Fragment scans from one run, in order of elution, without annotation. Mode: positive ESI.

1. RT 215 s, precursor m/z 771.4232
129.1136/12.42
185.1721/16.98
201.1294/14.62
203.0672/12.73
213.1632/20.29
229.1133/15.25
229.1555/100.00
230.1609/26.73
231.1540/13.68
315.1649/16.04
316.1634/15.56
328.1847/32.40
331.1263/35.84
357.2105/19.34
373.1685/12.57
399.1970/15.88
412.2158/14.78
415.2150/17.61
427.2228/12.57
430.1924/55.81
431.1813/12.11
441.2478/15.25
444.2173/12.42
445.2015/15.25
446.2350/13.53
472.2430/20.59
478.2637/12.89
498.2666/13.37
515.2795/37.74
516.2949/21.23
525.2558/13.53
525.7225/13.68
543.2758/82.86
544.2786/17.61
769.3716/14.15
771.4211/51.27

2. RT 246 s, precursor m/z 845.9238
101.0756/10.63
102.0611/9.68
173.0919/8.89
183.1534/10.00
207.8580/11.90
244.1299/100.00
245.1348/20.63
276.1602/10.31
286.0818/9.36
313.1908/11.43
357.2153/20.31
417.7757/10.47
418.2106/9.20
466.2536/10.79
470.2497/9.05
502.8904/10.95
546.2517/8.73
555.3021/11.90
565.3009/10.79
577.2883/8.89
578.2200/11.58
585.7298/10.47
621.2028/10.95
622.7298/10.16
635.3082/10.95
641.3752/9.68
651.1790/9.36
657.3059/8.89
660.3111/9.84
667.8315/9.36
668.8640/15.55
706.3231/10.16
708.2316/10.31
720.4193/9.52
757.8416/11.11
782.3669/8.89

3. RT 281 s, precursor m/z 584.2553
86.1045/12.26
90.0514/7.15
126.0249/8.51
133.1053/7.04
170.0843/7.15
184.0749/7.15
186.1372/9.19
187.0772/9.65
211.1404/8.29
213.0903/11.46
229.0940/7.26
237.1681/8.06
245.1308/7.72
249.1651/7.72
253.1942/7.15
274.1239/7.26
276.1234/7.60
351.2639/9.19
395.3514/7.04
398.3015/7.15
407.2933/23.27
412.2392/7.04
413.2819/8.06
439.3199/8.06
446.7129/7.15
462.1369/7.72
516.1935/7.49
516.7718/10.10
530.2181/7.38
548.1851/7.26
548.2371/7.26
556.2407/7.38
562.2726/7.15
566.2460/19.98
567.2499/10.10
584.2534/100.00

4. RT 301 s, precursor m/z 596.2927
86.1028/12.28
95.0533/14.04
107.0915/13.60
112.0829/12.06
131.0655/12.94
134.0727/13.38
135.0365/13.82
141.0876/12.06
148.0152/12.50
161.0441/12.72
189.0895/13.60
201.0905/16.22
202.1291/12.06
214.1205/14.48
215.1427/12.72
233.1894/17.76
241.1576/14.04
273.1426/14.92
274.0567/14.26
275.1371/12.06
346.2678/14.26
355.2483/23.46
360.1196/13.60
395.3680/12.28
400.0816/12.28
454.5117/13.82
480.2297/16.00
480.2671/17.98
498.2339/16.88
572.2484/17.98
578.2816/32.01
579.2817/12.28
582.2087/12.28
594.2733/68.85
594.3467/13.82
596.2900/100.00

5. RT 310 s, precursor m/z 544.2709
95.0940/12.67
115.0824/11.34
118.0028/11.34
143.0873/11.34
145.0508/12.85
147.0783/10.21
163.1217/11.34
167.0984/12.10
169.1474/10.77
185.1279/10.21
215.1893/12.29
233.1529/10.77
243.0783/11.15
249.0840/10.21
254.1193/10.77
268.2011/11.72
271.2044/12.85
272.1349/13.99
300.0259/10.58
307.2025/12.29
317.2266/12.10
351.1453/11.72
353.2082/11.72
358.0176/14.55
361.2407/10.58
363.8030/13.61
421.1771/11.15
423.1806/11.53
426.7047/13.05
443.3166/10.39
461.3290/24.57
462.3250/10.96
474.2065/12.67
542.2587/16.44
542.6291/10.39
544.2673/100.00

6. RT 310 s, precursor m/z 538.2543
129.1045/13.90
133.0940/13.07
148.0110/13.70
157.1407/13.28
189.1277/12.24
213.1123/13.49
221.1346/14.32
235.1075/14.73
235.2061/12.45
240.1369/13.90
254.1985/15.56
267.1182/15.36
271.1390/12.66
295.3546/13.70
309.2546/12.87
323.2704/12.04
373.1845/12.66
379.2936/13.07
385.2009/12.66
385.2360/14.11
385.3089/26.34
458.2018/12.87
476.5730/15.15
477.0895/12.45
486.2693/25.73
495.2654/15.36
502.2536/18.47
504.2833/61.18
505.2732/12.04
520.2602/33.62
521.2697/16.81
522.2863/39.01
523.2830/17.02
536.1794/14.73
536.2310/19.51
538.2523/100.00

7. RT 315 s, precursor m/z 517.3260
95.0939/13.18
122.1079/12.82
126.0271/27.29
126.0511/15.93
135.1208/21.61
159.1206/51.66
175.1165/21.06
175.1489/20.87
186.1704/13.55
187.1564/12.82
201.1672/27.29
202.1706/16.30
208.0663/26.73
209.1313/13.92
211.1478/18.13
212.1267/14.47
213.1636/13.00
227.1481/21.06
227.1787/33.89
255.2040/13.37
314.1513/14.47
319.2342/21.79
321.2556/16.30
336.2173/13.00
337.2516/39.75
339.2689/38.45
340.0810/13.00
342.2032/13.37
381.3246/13.92
399.2030/12.82
462.2648/28.76
463.2708/16.66
464.2794/100.00
465.2854/22.52
504.2325/15.56
517.3328/13.92

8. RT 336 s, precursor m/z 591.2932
96.0984/7.77
129.1041/9.57
133.0638/8.46
142.9428/9.16
168.0139/8.87
175.1083/9.30
187.1450/8.74
190.1454/7.77
271.8653/8.18
302.9276/7.49
304.0150/7.49
310.1317/11.37
320.1248/7.49
337.0992/7.21
341.2176/7.35
356.2809/9.71
373.1888/8.46
383.2126/7.49
389.1895/9.57
406.4352/7.07
411.9763/8.87
414.2753/8.87
450.1894/8.18
456.2919/7.90
471.3424/7.35
472.3445/7.21
482.3475/7.35
509.6694/8.87
513.3515/10.13
525.0054/7.35
552.0215/7.35
555.0052/9.01
568.2759/7.35
573.2862/10.27
589.2606/7.90
591.2895/100.00

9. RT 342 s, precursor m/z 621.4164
84.0842/9.84
86.1038/10.94
117.0847/9.63
140.0835/9.63
159.0824/10.72
164.1056/11.38
175.1350/10.50
176.0860/13.13
176.1150/10.06
178.1387/11.82
185.1602/11.38
199.1080/13.13
211.0915/11.38
233.1740/12.04
234.1311/11.16
281.0973/11.82
318.2717/10.50
329.0572/10.50
337.1037/11.38
351.1786/11.16
351.9762/12.26
379.1501/11.16
381.2587/10.06
390.2618/10.50
442.3672/9.84
446.2472/12.48
473.9985/9.84
492.3188/10.72
507.3039/10.72
507.7562/12.70
560.2499/13.13
561.0378/10.72
569.2421/10.06
584.2917/12.04
619.1628/10.28
621.4175/100.00

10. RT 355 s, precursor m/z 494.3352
85.0384/10.29
95.0690/10.91
106.0964/9.83
110.0792/33.64
111.0816/7.22
123.0479/9.52
128.0252/7.68
131.0885/9.52
156.0817/100.00
156.1109/7.99
157.0863/8.14
168.1049/9.06
181.1257/10.91
184.0775/15.52
189.0051/12.13
192.0754/9.68
205.0423/11.52
205.1134/9.22
209.1105/11.06
224.9795/7.68
227.1188/8.45
240.2336/8.60
245.0881/10.60
255.2238/7.53
260.0928/7.53
279.2414/7.22
316.9051/8.45
319.2307/8.29
333.2357/8.45
334.1402/8.29
334.2492/8.29
345.7618/9.06
372.0434/8.45
429.1317/9.37
448.2115/11.68
473.3508/9.37

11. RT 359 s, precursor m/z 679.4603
151.0169/5.91
160.0141/6.21
175.0747/6.11
187.1511/7.03
188.1531/5.09
219.0262/5.19
232.0616/5.19
245.1126/7.03
265.2146/4.79
288.1230/5.80
290.1443/6.52
297.1888/4.99
311.1909/5.70
326.6891/5.80
346.1791/7.84
361.2144/6.41
429.2545/5.09
446.9072/5.60
452.2347/6.01
453.2794/7.94
472.4725/6.11
475.0512/5.70
476.0396/4.99
488.8498/5.19
501.3181/5.29
513.0651/4.89
528.2416/5.19
532.6229/5.70
538.3130/4.89
544.2838/5.19
546.1264/4.89
569.9946/4.89
618.9904/5.19
627.3867/5.70
655.3098/4.99
679.4585/100.00

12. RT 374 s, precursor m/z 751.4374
104.1116/3.41
119.0915/3.00
119.1067/3.26
120.0936/2.80
125.0936/2.75
173.0921/3.36
185.0767/2.90
213.1819/2.75
242.1497/2.95
246.9742/2.80
252.9643/2.75
270.9527/2.75
290.8594/3.05
303.1192/3.41
334.1544/3.26
335.1581/2.85
335.2200/2.95
337.2371/6.62
338.2394/3.21
355.9448/2.75
383.1636/2.75
407.3551/3.31
415.2162/4.23
426.8160/2.85
436.5090/2.85
437.1926/100.00
438.1962/32.54
438.2605/3.92
439.1981/10.18
440.8206/3.11
493.2153/3.05
495.1790/3.00
527.0181/2.90
545.1980/3.31
597.1149/2.90
605.2153/3.16

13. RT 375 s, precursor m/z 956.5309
54.0444/3.68
84.0916/5.08
104.1124/9.78
175.1486/4.12
183.1887/3.60
184.0766/79.20
185.0809/4.19
217.1243/4.19
311.2543/3.68
402.0767/3.83
411.2926/5.08
416.2094/4.12
427.4448/4.86
437.1901/5.74
468.2437/3.75
471.2424/4.12
481.1150/4.42
490.3018/3.83
505.2389/9.20
506.2713/4.19
525.3176/4.49
538.3735/3.68
540.3012/5.96
541.2997/4.42
542.3213/100.00
543.3280/36.65
544.3320/12.59
545.2494/4.12
546.0713/3.60
546.3314/4.27
564.3031/12.43
565.3098/7.87
566.3046/5.67
591.5857/4.12
631.2372/4.05
952.3942/3.53

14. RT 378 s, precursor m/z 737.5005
86.1029/9.00
104.1115/8.24
120.0826/12.07
131.0906/8.81
136.0803/10.92
164.9318/11.49
173.1024/8.62
184.0748/11.49
219.0703/12.07
230.1548/8.43
236.1156/9.20
242.1496/10.73
258.1501/8.62
267.1508/8.43
385.1933/11.11
437.1976/14.94
461.2154/9.96
483.1965/9.58
504.2689/9.96
540.3011/10.53
544.2219/10.35
552.2616/8.24
561.2296/9.20
580.2918/9.20
595.0325/11.11
595.7504/10.73
608.8196/9.39
622.2736/9.39
630.9818/8.24
639.2175/9.96
645.0002/8.62
674.0099/8.81
674.2009/10.35
717.9565/8.62
735.4526/9.39
737.5020/100.00

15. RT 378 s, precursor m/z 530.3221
131.0951/11.44
132.0916/17.27
136.9349/12.74
146.9844/11.23
149.0666/11.66
159.1177/11.23
163.0811/14.90
167.0548/14.26
184.0786/100.00
185.0729/15.12
185.1171/18.58
197.9822/14.47
200.1051/14.47
201.1328/11.44
228.1057/11.02
237.2226/13.17
248.2127/13.17
290.1409/12.10
304.8554/11.02
337.2354/11.23
346.9229/11.66
353.3429/13.39
368.9665/15.33
369.1956/14.04
380.0025/13.17
417.8449/10.58
428.9169/13.39
454.1813/11.44
455.0629/13.61
467.3360/10.80
477.1637/35.86
478.1722/21.39
486.1330/11.88
495.1860/10.80
518.2743/11.88
527.2917/11.23

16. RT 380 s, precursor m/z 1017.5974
104.1143/31.13
184.0742/11.30
305.1573/10.88
331.9340/12.59
360.1874/10.66
362.1670/12.37
374.3159/12.59
402.2235/11.09
411.2033/10.66
479.2195/11.30
481.2146/11.30
494.3161/24.30
496.3188/11.30
501.3001/11.72
516.3042/23.24
517.2950/19.62
518.3235/100.00
519.2430/11.51
519.3241/28.37
519.3653/15.36
520.4849/11.09
523.2692/10.66
541.3089/31.76
542.3196/42.65
543.3278/16.42
564.3436/10.66
565.3148/20.90
588.3048/10.24
599.2487/11.09
633.2556/13.43
656.3939/11.94
657.3772/14.50
661.3177/13.43
694.3710/12.15
995.4433/11.51
1015.4305/13.65

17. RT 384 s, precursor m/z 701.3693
104.1131/23.80
129.1044/15.42
133.1031/13.38
159.0924/12.24
250.8153/16.32
264.2310/15.65
268.9925/12.24
284.7148/13.61
285.1241/19.51
313.1783/14.73
322.1234/11.79
338.2746/13.15
339.1871/12.24
359.1630/13.15
369.1760/13.15
373.1281/11.79
375.9957/14.97
377.0627/12.70
393.2597/13.83
397.0650/11.57
422.9635/13.38
423.2784/12.47
425.2642/12.47
435.1801/11.57
445.8440/11.57
446.3898/12.24
457.2305/17.69
494.3142/12.24
507.2455/13.15
540.3088/12.47
568.3149/13.61
589.0003/16.32
590.2119/14.97
666.8597/12.70
698.3254/12.24
701.3699/100.00

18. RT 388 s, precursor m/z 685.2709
110.1155/14.22
176.9948/15.27
184.0798/12.34
195.0066/20.51
197.1270/12.76
203.1787/11.51
207.1562/15.27
223.1014/11.51
238.9460/12.76
251.0248/12.55
256.9640/12.13
269.0391/15.27
283.1739/11.51
292.9610/14.65
304.0086/12.55
325.1885/11.30
330.9973/30.54
337.2723/39.97
338.2817/11.09
349.0018/64.21
423.0411/17.58
424.0393/11.71
437.2144/14.65
458.2376/11.30
479.2624/10.88
504.9736/12.76
515.8507/11.93
531.2624/12.55
531.3475/11.93
535.3920/12.76
561.2005/12.13
593.2448/13.81
594.2463/13.18
606.0408/14.65
665.0642/13.81
685.2737/100.00

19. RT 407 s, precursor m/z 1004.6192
64.9060/2.46
92.9968/2.50
104.1135/2.74
184.0758/21.33
185.0773/5.36
314.2700/2.70
337.2762/3.40
342.3504/2.66
403.1408/4.01
419.1947/3.07
421.3423/2.78
428.8959/2.66
436.2768/4.22
443.3461/2.70
454.2903/5.20
455.2916/3.31
476.2759/2.82
478.3928/2.50
494.9556/2.50
496.3391/100.00
497.3398/37.57
498.2414/3.64
498.2758/2.66
498.3434/7.37
499.3545/4.58
500.2545/2.91
509.2804/2.62
533.2557/2.50
546.3539/13.46
547.3572/10.31
548.3526/6.02
553.2432/2.74
646.2365/3.07
672.2641/2.66
1000.5121/3.52
1001.4901/2.82

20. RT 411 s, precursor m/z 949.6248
104.1145/8.37
148.0681/1.95
165.0923/1.44
184.0770/9.92
195.9370/2.36
213.1642/1.44
313.2732/1.51
314.2732/1.66
332.7524/1.55
345.8531/1.59
346.1895/1.66
355.8314/1.81
364.8345/1.92
365.2181/2.47
395.1737/2.03
418.4132/1.66
442.8979/1.73
443.2201/2.87
459.2570/1.47
468.3026/2.03
470.5163/1.99
478.3318/4.28
479.2405/2.17
485.5274/1.84
491.8377/1.62
495.3752/1.55
496.0480/1.70
496.2561/2.58
496.3380/100.00
497.2744/1.84
497.3416/31.81
497.4223/4.75
498.3417/10.03
499.1209/1.73
518.3191/2.10
754.0145/1.66

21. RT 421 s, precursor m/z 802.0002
104.1123/23.29
105.1154/10.89
146.9911/8.76
184.0739/10.47
300.1695/12.39
432.1944/13.89
441.3923/9.40
443.2401/10.04
457.9748/13.46
473.3438/8.76
486.2802/10.04
502.0597/10.68
502.3181/25.63
502.6835/9.61
503.3282/16.88
504.3363/24.15
505.3522/12.39
507.2591/24.35
518.3217/8.97
522.3452/14.75
523.3759/13.46
532.3548/11.75
541.3083/10.04
541.8403/11.11
543.3081/9.40
544.3360/100.00
544.4578/8.76
545.3476/38.89
546.3430/12.18
550.3365/11.96
561.3217/10.68
646.3615/9.19
754.0185/10.04
770.3891/11.11
798.6503/9.61
802.0058/12.39

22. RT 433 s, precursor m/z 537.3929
86.0163/11.63
86.1028/8.07
104.1144/18.90
107.9987/10.66
110.1117/7.92
121.1044/10.18
125.0044/8.07
139.0037/7.59
140.0674/8.56
150.1098/8.24
155.0176/8.07
176.9870/10.18
184.0757/100.00
185.0862/14.87
242.2837/26.17
243.2927/9.86
246.1536/10.66
276.0782/9.05
318.1484/8.40
325.2792/7.59
339.2284/7.43
340.3220/9.53
343.2124/7.75
353.3051/22.78
365.1966/7.75
366.1127/8.40
367.2051/7.92
367.9597/7.59
395.2581/12.28
408.8132/8.72
419.2405/7.92
424.0898/8.56
459.2161/8.89
461.2503/10.50
462.2370/7.59
537.3933/13.40

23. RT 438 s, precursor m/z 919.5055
134.9857/1.75
175.1271/1.52
204.9164/2.57
245.2337/1.78
263.2432/1.61
273.1061/1.94
332.1219/1.81
337.2808/1.88
340.3963/1.75
345.1290/1.65
349.8870/1.61
354.9434/1.75
365.1309/1.65
394.7472/1.58
397.3067/1.65
415.3004/1.75
437.1978/1.55
445.4075/1.78
447.2260/1.68
448.2681/1.88
464.8591/2.24
467.2035/2.31
470.0854/2.14
470.2448/1.81
471.2473/100.00
472.2495/30.76
473.2531/6.76
474.3445/1.85
481.4757/2.01
487.2067/1.68
579.9558/2.24
583.1917/2.11
639.9355/2.01
755.0742/1.55
870.0659/1.55
889.1082/1.71

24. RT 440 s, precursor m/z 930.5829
123.9620/6.17
181.8668/6.29
186.0781/6.17
229.8589/6.29
253.1819/6.52
322.7840/7.34
333.9974/6.98
341.3050/100.00
342.3073/20.73
343.1486/5.70
343.3200/7.10
343.3586/6.63
348.1229/7.22
393.3265/5.59
408.3899/5.94
421.2684/5.47
455.0918/6.98
472.2556/5.59
474.2491/7.34
480.4054/7.34
482.3237/62.30
482.4007/6.40
483.1738/5.59
483.3194/22.00
485.2953/6.29
487.2218/8.38
504.3572/6.75
545.3312/5.70
547.3152/5.94
583.1242/5.82
587.3320/5.59
620.3486/5.59
667.9893/5.59
731.4189/6.17
893.0420/5.59
927.6110/6.40

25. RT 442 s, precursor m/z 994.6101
146.9938/9.34
283.1773/12.50
418.2101/9.64
443.2647/7.68
448.0082/9.94
462.2655/6.77
471.2389/23.19
472.2489/6.77
478.2621/7.23
479.2451/8.58
487.2709/9.19
487.3011/15.21
503.2553/7.23
518.5089/7.83
520.3392/7.08
524.3682/12.65
526.3110/13.40
526.3784/8.13
546.3516/100.00
547.3557/51.37
548.0086/10.09
548.2951/58.89
548.3707/12.65
548.4322/7.68
549.2955/27.10
550.3039/12.20
550.8089/7.38
570.2684/7.38
585.1135/10.69
589.3380/7.68
605.3266/6.93
628.8405/6.93
747.3158/7.53
879.3431/6.93
951.1223/8.13
994.6082/7.68

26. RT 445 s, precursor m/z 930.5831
53.9509/5.43
124.0243/5.22
184.0748/6.25
198.0606/5.64
216.0648/5.43
242.1280/6.56
249.1501/5.94
309.1185/5.53
310.3129/8.81
311.1419/5.43
329.1551/8.40
341.3038/61.47
341.3486/10.76
342.0077/5.33
342.3026/11.58
342.3398/5.64
381.7524/5.22
403.4328/6.66
421.2743/17.00
422.2819/7.58
464.3128/22.55
464.3706/5.22
472.7017/5.12
479.1503/5.02
482.2393/6.66
482.3235/100.00
482.3995/5.43
483.3249/44.58
483.3822/8.40
484.3241/6.97
488.2832/5.22
505.3455/7.99
537.3820/5.12
623.3157/5.33
635.2987/6.15
905.4610/5.12

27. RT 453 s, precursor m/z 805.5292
104.0651/8.44
104.1142/17.87
184.1155/11.65
219.0796/9.23
252.1464/11.24
325.2685/12.45
341.1644/8.64
350.3047/9.03
367.3216/10.64
410.8013/8.64
435.2231/8.84
463.2078/11.24
471.2384/8.44
471.3031/12.25
487.2800/8.44
488.2795/8.23
508.2505/12.05
508.3401/9.44
510.1165/9.03
518.2617/10.44
518.3192/8.84
524.3766/42.58
532.2478/9.23
539.4030/10.04
544.3450/9.64
546.3527/100.00
546.4387/8.64
547.3585/28.52
548.3451/8.44
550.3024/11.65
562.2531/9.23
598.3696/12.05
627.4476/10.44
654.3089/9.03
701.5042/8.84
769.1857/9.03

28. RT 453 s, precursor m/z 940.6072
104.1120/41.43
104.1340/9.42
106.0596/8.66
118.0009/9.79
148.0349/11.49
184.0797/9.04
219.9897/10.17
280.2954/7.53
396.0529/9.04
402.4716/9.61
406.1209/9.79
417.2608/9.04
421.2700/7.72
461.3102/8.29
464.3422/7.34
482.2890/8.47
490.3066/10.36
524.0112/8.10
524.3713/100.00
524.9172/7.34
525.3754/55.91
526.3376/10.55
526.3786/28.44
537.3988/12.05
546.3535/46.70
547.3390/9.61
547.4010/11.30
587.7726/9.98
604.1749/7.34
606.3268/7.53
621.3627/8.10
640.2545/7.72
727.2344/9.04
864.3028/7.34
883.5245/7.34
896.5180/7.53

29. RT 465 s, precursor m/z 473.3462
113.0047/5.60
120.0654/5.08
134.9860/5.18
139.0858/5.08
148.9747/4.46
151.1613/6.32
171.1079/5.18
177.0823/4.56
179.1063/3.63
182.0928/3.73
196.1437/5.60
235.1336/4.14
245.2283/4.77
249.1222/4.56
265.8792/3.73
269.1890/4.56
283.2050/5.49
292.2480/3.94
298.2114/5.18
299.9268/5.60
301.0915/3.73
301.1329/5.80
318.8687/4.87
337.2745/5.18
357.2328/3.94
369.1428/3.94
372.6764/3.73
380.2746/4.66
403.2257/5.29
413.2586/7.15
415.1844/4.46
433.4251/5.80
437.3656/4.77
439.2175/5.60
471.2470/4.87
473.3446/100.00

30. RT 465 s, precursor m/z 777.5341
68.0743/10.34
104.1117/11.93
105.1180/11.53
115.0891/13.32
132.0873/10.53
171.0273/11.53
184.0743/11.93
203.0604/16.10
209.7715/10.53
243.0727/10.74
319.2202/10.14
321.2377/9.74
349.2824/10.74
355.2855/9.54
371.1430/12.93
414.7875/10.34
421.2537/10.74
450.3395/10.34
469.2211/9.94
474.1903/11.53
477.2339/10.34
478.4854/10.53
485.1833/10.53
490.7777/11.33
518.3160/11.93
530.6577/11.33
538.4340/10.74
539.3938/11.13
546.3365/10.93
548.3828/12.13
608.3304/10.53
638.4299/10.34
651.3478/12.93
678.1773/13.12
678.4228/10.14
777.5350/100.00

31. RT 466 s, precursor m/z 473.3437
150.0220/6.09
167.0729/5.47
176.9948/6.71
179.0768/4.97
184.9875/5.35
189.1142/7.96
209.0176/4.48
210.8320/4.23
216.9573/6.96
232.9377/6.09
237.1646/5.97
237.9550/5.60
251.1906/6.59
281.1444/4.60
288.8255/7.09
295.2047/4.35
316.2222/5.60
317.2127/4.35
332.0683/4.85
337.1991/4.35
338.1013/5.60
343.2158/5.22
355.2139/5.60
371.1617/4.97
389.2499/5.35
399.1799/6.47
407.8452/5.10
413.1692/6.09
413.2702/6.47
415.2972/6.34
425.7653/7.34
429.2795/6.84
453.2458/9.58
470.3407/4.73
471.3629/8.95
473.3446/100.00

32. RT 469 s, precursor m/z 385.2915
88.0426/3.70
91.0765/3.16
111.1293/5.93
131.9998/3.85
149.1342/2.46
163.0325/5.08
165.0896/3.85
165.9412/3.23
172.0183/4.39
179.1826/4.23
184.9868/3.85
188.1499/4.46
195.1419/5.16
240.1425/3.16
247.1109/3.08
253.2417/3.93
284.8620/2.93
319.2329/3.62
320.2032/2.93
321.2107/3.77
324.3253/41.26
325.3305/9.93
331.1116/3.08
341.2803/3.46
381.7511/2.08
382.7227/3.70
385.2904/100.00

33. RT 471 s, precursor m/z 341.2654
71.0426/5.12
79.0636/12.09
88.0855/12.29
95.0938/12.29
107.0953/12.50
109.1103/9.63
116.0655/13.73
129.0726/10.66
135.1216/10.66
154.1001/10.86
157.0280/8.40
165.0947/9.84
180.1818/11.07
185.1328/10.25
186.1403/9.01
189.1300/9.42
193.1145/11.27
231.1745/7.79
240.2639/20.29
273.8487/6.56
283.2672/9.22
296.3010/5.74
298.2586/10.45
339.2232/7.58
341.2671/100.00

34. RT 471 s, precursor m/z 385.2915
93.0944/9.34
110.0737/10.25
110.1070/12.45
119.0922/10.62
125.0642/14.47
137.1369/8.24
140.0714/10.80
146.1009/13.18
153.8288/7.69
159.1222/8.06
184.9949/9.89
222.1580/8.42
239.1639/6.23
254.2011/10.99
267.2735/8.06
281.3001/5.31
293.0389/10.44
304.2301/7.69
313.1955/9.70
324.3231/38.82
324.3746/9.34
325.3317/22.16
326.3398/10.07
327.0728/8.97
333.3543/8.42
341.1921/7.32
344.1506/12.08
349.2770/9.16
361.1000/4.58
381.3705/6.23
383.3335/6.23
385.2935/100.00

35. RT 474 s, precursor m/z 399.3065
79.0654/14.76
90.0627/12.56
91.0576/11.01
95.0977/12.34
97.1046/11.01
103.0614/11.23
105.0789/15.20
116.0052/9.91
128.0607/15.64
129.0726/9.69
131.0910/15.42
133.1078/12.12
143.0918/23.13
145.1108/10.79
150.1409/20.26
153.1492/10.35
156.1006/13.00
169.1109/14.98
170.0920/12.78
171.1194/11.01
181.1116/12.34
195.2114/13.66
199.1524/11.68
209.0347/12.34
217.9826/13.00
235.9135/15.86
268.1941/10.35
281.1469/10.13
293.1718/10.13
296.3000/10.57
296.3320/11.01
343.2700/11.90
349.0023/11.90
375.8128/11.23
397.3261/13.00
399.3058/100.00

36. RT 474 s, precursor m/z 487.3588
117.0760/9.01
135.0432/8.57
136.0892/6.94
140.0786/9.31
153.0409/8.42
164.9263/9.75
179.0869/8.12
180.9057/4.73
182.1188/7.68
187.0419/4.87
196.0872/6.79
206.0817/10.19
228.2012/5.17
291.0586/7.98
295.1014/5.47
298.2548/6.20
299.2511/6.20
309.2994/7.83
311.2526/6.94
315.2323/6.94
317.1446/5.76
327.2311/8.12
329.3850/5.17
343.2111/6.50
344.4053/5.32
355.2203/8.12
367.1389/7.39
370.1847/7.53
385.2080/5.47
409.3303/8.86
413.1679/5.32
417.2834/6.65
419.1656/5.47
483.4926/5.17
485.2776/5.76
487.3596/100.00

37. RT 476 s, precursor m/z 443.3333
98.9901/15.82
107.0791/8.68
139.0783/6.54
142.9731/5.47
149.1004/6.66
151.1266/5.35
154.9330/6.06
164.1183/4.99
165.0567/5.23
169.0310/6.42
169.1266/5.35
177.1002/4.99
181.1317/6.66
199.0771/7.61
208.1359/6.77
211.1088/6.06
238.0988/6.06
242.1678/5.23
243.1277/7.37
265.0298/5.71
266.2901/8.56
284.2488/4.99
306.2275/7.97
311.3097/4.99
313.2663/11.77
313.3191/6.30
314.3121/6.42
320.9583/6.66
324.3253/5.11
329.2014/5.83
343.0126/5.11
354.2959/5.23
378.6857/6.77
387.8307/5.23
441.2933/5.11
443.3348/100.00

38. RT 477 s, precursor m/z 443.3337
59.0863/7.87
95.0971/11.63
98.9901/7.99
112.1166/5.29
119.0588/7.40
143.0040/5.29
145.1034/6.46
147.1289/4.70
158.0687/7.40
164.1514/5.05
165.0606/4.93
169.0285/5.29
179.0819/4.93
181.0851/4.93
182.1272/4.70
183.0484/7.52
184.0503/7.76
185.1089/5.64
188.1148/4.93
215.1251/5.52
226.1402/6.11
230.8970/6.11
237.1092/5.52
243.1743/5.40
258.1404/6.93
279.1551/8.34
287.0273/4.70
300.1945/4.58
314.2595/7.76
315.2812/5.40
321.1579/6.82
339.2899/6.35
389.1906/6.93
399.2509/5.40
441.2999/9.40
443.3323/100.00

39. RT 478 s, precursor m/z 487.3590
90.0647/8.01
155.1063/8.51
160.1171/6.01
164.9266/7.51
171.0788/10.52
176.9972/10.52
186.1217/6.68
195.1228/8.18
221.1197/5.68
229.1996/5.18
263.1950/5.84
276.1039/6.01
288.0587/6.18
295.1906/6.18
297.2570/8.85
311.3029/6.34
347.1263/6.01
367.1991/13.18
368.0885/6.01
368.1960/8.51
368.2372/9.85
369.1992/9.18
375.1740/7.01
376.2335/11.02
385.2125/5.84
407.8723/6.01
423.3195/7.51
427.2645/9.18
443.2834/7.51
444.3848/6.51
445.3492/10.52
454.9990/8.51
456.2168/6.84
473.4794/7.01
485.2739/9.68
487.3578/100.00

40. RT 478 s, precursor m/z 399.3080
93.0773/9.04
107.0852/7.23
109.0731/9.04
111.0143/7.51
116.0889/8.20
123.1248/5.56
133.1012/8.90
135.0502/8.90
141.0756/6.12
145.1105/10.43
151.0191/6.54
157.1054/7.23
161.1347/8.76
171.8857/9.59
173.0970/9.32
175.1087/5.29
181.1011/7.51
190.1595/5.42
198.9088/7.65
199.1500/5.42
200.1555/7.65
201.1643/8.20
209.1379/6.40
227.1068/9.46
236.1000/10.57
241.1913/6.95
244.1858/7.23
256.1225/6.12
283.2676/8.20
285.1107/7.37
293.2163/9.46
339.2933/5.84
343.2299/7.37
364.8120/6.54
397.2318/5.42
399.3078/100.00

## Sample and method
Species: Mus musculus
MS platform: maXis
Study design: Untargeted metabolomics of duodenum tissue from germ-free and specific-pathogen-free mice to see how the gut microbiota shapes the small-intestine metabolome, including bile acids. Several animals per group, with QC mixes and blanks.
Extract: methanol-water (7:3)
Method: C18 reverse phase, ESI positive, maXis impact HD
Genotype: germ free
Material: duodenum tissue
Dataset: GF vs. SPF Mouse Duodenum
